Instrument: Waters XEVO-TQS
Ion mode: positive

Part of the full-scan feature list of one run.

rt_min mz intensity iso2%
4.39 145.176 2.8e6 -
4.39 118.934 2.6e6 -
4.41 117.461 3.3e6 -
4.41 198.876 3.2e6 -
4.41 133.783 2.6e6 -
4.43 178.714 3.6e6 -
4.43 121.302 3.4e6 -
4.43 123.606 3.3e6 -
4.43 74.322 3.2e6 -
4.43 184.283 3.1e6 -
4.44 300.644 3.8e6 -
4.44 300.452 3.6e6 -
4.44 141.399 3.3e6 -
4.46 104.020 3.8e6 -
4.46 179.034 3.8e6 -
4.48 144.728 3.8e6 -
4.48 56.016 3.5e6 -
4.48 88.147 3.3e6 -
4.48 143.896 3.2e6 -
4.48 129.878 3.0e6 -
4.49 190.875 3.6e6 -
4.49 144.792 3.6e6 -
4.49 56.208 3.2e6 -
4.49 75.026 3.0e6 -
4.51 114.901 3.1e6 -
4.51 227.102 3.1e6 -
4.51 199.196 3.0e6 -
4.51 165.273 3.0e6 -
4.53 218.974 3.3e6 -
4.53 141.079 3.2e6 -
4.53 226.974 2.9e6 -
4.53 140.823 2.7e6 -
4.54 140.951 3.5e6 -
4.56 123.542 2.8e6 -
4.56 128.982 2.6e6 -
4.58 199.132 3.2e6 -
4.58 87.571 3.0e6 -
4.58 141.015 2.9e6 -
4.58 133.847 2.9e6 -
4.60 97.620 3.9e6 -
